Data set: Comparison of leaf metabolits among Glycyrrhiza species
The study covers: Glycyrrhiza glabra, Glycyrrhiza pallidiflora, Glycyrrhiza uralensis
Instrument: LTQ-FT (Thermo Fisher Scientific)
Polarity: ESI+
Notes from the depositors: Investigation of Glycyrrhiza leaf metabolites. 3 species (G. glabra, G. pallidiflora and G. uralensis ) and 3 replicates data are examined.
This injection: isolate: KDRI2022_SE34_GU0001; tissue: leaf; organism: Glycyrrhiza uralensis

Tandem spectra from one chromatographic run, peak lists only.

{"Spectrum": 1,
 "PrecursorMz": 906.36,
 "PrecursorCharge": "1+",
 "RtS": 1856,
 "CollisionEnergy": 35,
 "ions": [[888.28, 100], [862.32, 82], [745.34, 71], [743.25, 60], [887.26, 47], [708.79, 37], [608.46, 37], [870.29, 36], [871.05, 32], [744.38, 31], [860.91, 31], [431.21, 25], [662.97, 25], [833.40, 25], [501.06, 25], [830.01, 23], [861.55, 23], [782.34, 20], [854.98, 20], [605.34, 20], [853.12, 19], [820.44, 18], [658.01, 18], [741.70, 17], [859.73, 17], [483.16, 16], [640.15, 15], [700.18, 14], [670.18, 14], [832.00, 13], [774.07, 13], [764.27, 13], [327.02, 13], [433.39, 12], [875.34, 12], [889.17, 12]]}

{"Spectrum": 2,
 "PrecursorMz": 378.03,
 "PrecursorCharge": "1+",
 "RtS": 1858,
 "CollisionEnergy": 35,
 "ions": [[309.98, 100]]}

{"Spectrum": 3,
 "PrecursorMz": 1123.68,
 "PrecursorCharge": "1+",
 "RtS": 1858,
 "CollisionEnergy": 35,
 "ions": [[1065.59, 100], [1105.64, 26], [994.59, 7], [1037.64, 4], [1095.66, 4], [1066.69, 3]]}

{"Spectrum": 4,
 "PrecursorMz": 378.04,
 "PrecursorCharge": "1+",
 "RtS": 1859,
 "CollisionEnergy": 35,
 "ions": [[309.99, 100]]}

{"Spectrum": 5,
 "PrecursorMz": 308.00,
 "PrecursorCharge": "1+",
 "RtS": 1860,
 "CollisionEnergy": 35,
 "ions": [[280.01, 100], [244.07, 89], [265.94, 50], [202.06, 29], [245.08, 14], [209.07, 10], [175.00, 9], [208.06, 7], [180.08, 4], [290.09, 4], [238.04, 3]]}

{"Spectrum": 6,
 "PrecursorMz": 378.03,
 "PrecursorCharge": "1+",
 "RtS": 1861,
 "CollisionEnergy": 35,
 "ions": [[309.95, 100]]}

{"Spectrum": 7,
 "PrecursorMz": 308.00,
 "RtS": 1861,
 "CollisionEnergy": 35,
 "ions": [[279.97, 100], [244.07, 93], [265.91, 54], [201.98, 29], [245.07, 14], [209.16, 9], [175.00, 9], [208.03, 8], [180.03, 4], [238.03, 3]]}

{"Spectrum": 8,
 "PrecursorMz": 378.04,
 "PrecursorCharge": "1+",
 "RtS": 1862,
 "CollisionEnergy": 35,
 "ions": [[309.96, 100]]}

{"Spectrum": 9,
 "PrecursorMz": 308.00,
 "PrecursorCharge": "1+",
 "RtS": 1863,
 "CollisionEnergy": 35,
 "ions": [[279.98, 100], [244.05, 88], [265.96, 50], [201.98, 30], [245.05, 12], [209.18, 9], [208.14, 9], [175.00, 8], [180.08, 3]]}

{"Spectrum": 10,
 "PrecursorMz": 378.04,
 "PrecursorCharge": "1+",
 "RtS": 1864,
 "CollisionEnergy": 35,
 "ions": [[309.99, 100]]}

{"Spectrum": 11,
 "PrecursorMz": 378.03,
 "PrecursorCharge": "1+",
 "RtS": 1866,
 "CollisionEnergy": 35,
 "ions": [[309.97, 100]]}

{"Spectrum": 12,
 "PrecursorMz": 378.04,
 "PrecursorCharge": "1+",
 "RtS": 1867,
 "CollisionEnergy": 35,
 "ions": [[309.97, 100]]}

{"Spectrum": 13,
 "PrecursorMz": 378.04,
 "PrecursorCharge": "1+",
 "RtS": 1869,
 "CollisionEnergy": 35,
 "ions": [[309.97, 100]]}

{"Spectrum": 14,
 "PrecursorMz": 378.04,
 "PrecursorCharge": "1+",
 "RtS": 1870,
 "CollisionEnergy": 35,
 "ions": [[309.96, 100]]}

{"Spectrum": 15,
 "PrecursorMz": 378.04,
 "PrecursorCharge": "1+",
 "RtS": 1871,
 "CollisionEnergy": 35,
 "ions": [[309.97, 100]]}

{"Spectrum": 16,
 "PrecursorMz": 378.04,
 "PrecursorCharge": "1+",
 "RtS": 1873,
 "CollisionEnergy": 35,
 "ions": [[310.02, 100]]}

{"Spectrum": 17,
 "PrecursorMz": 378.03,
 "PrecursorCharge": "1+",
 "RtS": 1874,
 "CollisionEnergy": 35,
 "ions": [[309.98, 100]]}

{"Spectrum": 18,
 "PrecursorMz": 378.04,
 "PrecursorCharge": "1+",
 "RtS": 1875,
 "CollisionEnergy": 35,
 "ions": [[309.99, 100]]}

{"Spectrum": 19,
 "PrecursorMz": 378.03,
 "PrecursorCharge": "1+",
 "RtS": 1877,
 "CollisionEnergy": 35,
 "ions": [[309.96, 100]]}

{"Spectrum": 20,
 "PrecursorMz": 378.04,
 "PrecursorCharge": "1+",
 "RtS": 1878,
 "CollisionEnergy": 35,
 "ions": [[309.98, 100]]}

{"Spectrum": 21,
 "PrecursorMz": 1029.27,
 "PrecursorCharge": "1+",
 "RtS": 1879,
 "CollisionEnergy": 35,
 "ions": [[781.19, 100], [371.11, 63], [315.09, 63], [619.08, 14], [985.06, 11], [943.21, 7], [737.18, 7], [563.03, 5], [1011.11, 5]]}

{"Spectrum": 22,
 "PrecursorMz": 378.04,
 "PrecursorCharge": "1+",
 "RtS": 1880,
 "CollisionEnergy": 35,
 "ions": [[309.98, 100]]}

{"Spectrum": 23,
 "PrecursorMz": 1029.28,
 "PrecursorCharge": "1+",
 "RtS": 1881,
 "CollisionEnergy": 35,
 "ions": [[781.14, 100], [371.21, 63], [315.11, 61], [619.08, 14], [985.12, 11], [943.11, 7], [737.12, 6], [563.16, 4]]}

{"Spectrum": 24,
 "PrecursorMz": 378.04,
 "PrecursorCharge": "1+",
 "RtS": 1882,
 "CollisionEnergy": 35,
 "ions": [[309.98, 100]]}

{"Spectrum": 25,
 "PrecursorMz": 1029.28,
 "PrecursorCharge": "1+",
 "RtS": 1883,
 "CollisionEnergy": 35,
 "ions": [[781.12, 100], [371.17, 67], [315.10, 60], [619.23, 13], [985.24, 10], [943.04, 9], [737.13, 8], [563.05, 5]]}

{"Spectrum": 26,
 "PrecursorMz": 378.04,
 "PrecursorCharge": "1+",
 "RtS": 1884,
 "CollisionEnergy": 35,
 "ions": [[309.97, 100]]}

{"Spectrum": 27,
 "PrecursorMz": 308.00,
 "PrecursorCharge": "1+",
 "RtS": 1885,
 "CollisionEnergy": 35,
 "ions": [[280.00, 100], [244.05, 93], [265.94, 54], [201.98, 29], [245.07, 11], [175.09, 8], [209.09, 8], [208.10, 7], [180.16, 3], [237.98, 3]]}

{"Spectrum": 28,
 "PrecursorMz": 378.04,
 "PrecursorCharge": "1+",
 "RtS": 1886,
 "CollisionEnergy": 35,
 "ions": [[309.97, 100]]}

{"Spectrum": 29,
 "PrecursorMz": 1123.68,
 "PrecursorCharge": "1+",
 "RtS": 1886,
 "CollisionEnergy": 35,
 "ions": [[1065.62, 100], [1105.67, 25], [994.60, 7], [1037.63, 4], [1066.71, 4], [1095.63, 4]]}

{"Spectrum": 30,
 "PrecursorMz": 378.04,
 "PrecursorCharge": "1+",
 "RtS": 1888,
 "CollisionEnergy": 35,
 "ions": [[309.99, 100]]}
